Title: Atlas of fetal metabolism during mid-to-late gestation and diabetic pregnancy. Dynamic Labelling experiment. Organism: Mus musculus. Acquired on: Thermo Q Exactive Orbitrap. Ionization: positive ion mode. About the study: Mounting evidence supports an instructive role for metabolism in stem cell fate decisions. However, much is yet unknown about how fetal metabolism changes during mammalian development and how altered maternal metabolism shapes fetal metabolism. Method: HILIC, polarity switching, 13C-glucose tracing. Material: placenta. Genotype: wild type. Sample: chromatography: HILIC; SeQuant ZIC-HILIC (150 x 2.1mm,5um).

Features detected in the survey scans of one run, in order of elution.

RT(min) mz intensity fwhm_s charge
0.29 284.1678 2.5e3 27 -
0.35 289.1387 3.0e3 30 -
0.41 327.0772 2.2e3 20 -
0.46 95.0607 5.3e4 13 -
0.46 112.1083 4.5e4 67 -
0.46 212.0804 9.9e3 23 -
0.46 315.2521 2.8e3 30 -
0.52 90.0917 5.0e4 27 -
0.52 178.0351 3.2e3 30 -
0.52 295.1645 2.9e3 20 -
0.52 211.0962 2.1e3 16 -
0.57 95.0859 1.0e5 53 -
0.57 121.9661 8.2e3 97 -
0.57 380.8674 2.9e3 40 -
0.57 236.0807 2.5e3 36 -
0.63 83.0860 2.8e3 13 -
0.68 95.0607 5.4e4 23 -
0.68 299.1594 3.1e3 70 -
0.68 270.1329 2.7e3 23 -
0.68 112.1292 2.5e3 17 -
0.74 292.0348 1.5e4 63 -
0.74 460.0336 3.0e3 66 -
0.74 218.1016 2.7e3 53 -
0.74 381.8794 2.3e3 23 -
0.80 541.9824 3.4e3 43 -
0.80 121.0283 3.2e3 23 -
0.80 156.1098 2.8e3 67 -
0.85 100.0760 4.4e4 43 -
0.85 214.1795 3.4e3 37 -
0.85 87.0445 2.8e3 33 -
0.85 243.1332 2.5e3 23 -
0.90 90.0554 3.1e3 43 -
0.90 152.0704 2.6e3 57 -
0.90 222.1483 2.0e3 53 -
0.96 90.0917 5.0e4 20 1
0.96 151.0752 2.5e3 23 -
0.96 186.1487 2.5e3 40 -
1.02 421.1719 3.8e3 70 -
1.02 228.0060 3.1e3 43 -
1.02 193.0018 3.0e3 63 -
1.02 316.1873 2.9e3 50 -
1.02 97.0764 2.7e3 33 -
1.02 120.0810 2.4e3 43 -
1.07 148.0966 3.4e3 63 -
1.07 206.0246 3.3e3 70 -
1.07 212.1146 2.7e3 13 -
1.07 213.1479 2.0e3 20 -
1.13 143.1540 1.1e4 43 -
1.13 208.0965 3.0e3 26 -
1.13 238.1542 3.0e3 23 -
1.18 149.1323 3.2e3 23 -
1.18 187.2246 2.8e3 23 -
1.18 88.0219 2.5e3 30 -
1.24 88.0763 7.3e4 20 -
1.24 518.8993 3.2e3 67 -
1.24 168.1494 2.9e3 67 -
1.29 112.1090 3.2e4 26 -
1.29 234.0888 3.9e3 50 -
1.29 252.0245 3.5e3 47 -
1.29 148.1118 3.2e3 60 -
1.29 262.1235 3.1e3 20 -
1.29 242.2220 3.0e3 37 -
1.29 155.1176 2.6e3 30 -
1.35 98.0715 3.3e3 43 -
1.35 155.0812 2.5e3 20 -
1.41 112.1083 4.3e4 65 -
1.41 400.8861 4.1e3 50 -
1.41 139.0864 3.4e3 30 -
1.41 83.0860 2.9e3 30 -
1.46 256.0582 3.7e3 40 -
1.46 615.9884 3.2e3 53 -
1.46 176.0915 2.3e3 47 -
1.63 112.0761 9.4e3 73 -
1.68 536.1639 2.0e4 10 -
1.73 299.2574 9.7e4 16 -
1.73 585.2686 8.1e4 19 -
1.73 485.2883 5.7e4 9 -
1.73 780.5517 5.4e4 16 -
1.73 834.5975 3.3e4 25 -
1.78 165.1635 1.0e5 13 -
1.78 111.0806 1.0e5 22 -
1.78 72.0441 1.0e5 9 -
1.78 196.1692 8.6e4 16 -
1.78 137.1323 8.5e4 16 -
1.78 151.1479 7.8e4 13 -
1.78 147.1165 7.7e4 16 -
1.78 167.1428 7.3e4 22 -
1.78 181.1584 7.2e4 16 -
1.78 133.1010 6.9e4 22 -
1.78 121.0648 6.8e4 13 -
1.78 136.0214 6.5e4 220 -
1.78 81.0703 6.5e4 13 -
1.78 119.0855 6.4e4 29 -
1.78 175.1479 6.3e4 16 -
1.78 161.1322 5.8e4 19 -
1.78 415.2105 5.5e4 9 -
1.78 353.2065 5.5e4 22 -
1.78 756.5506 4.7e4 16 -
1.78 295.2257 4.2e4 19 -
1.78 97.1003 4.2e4 9 -
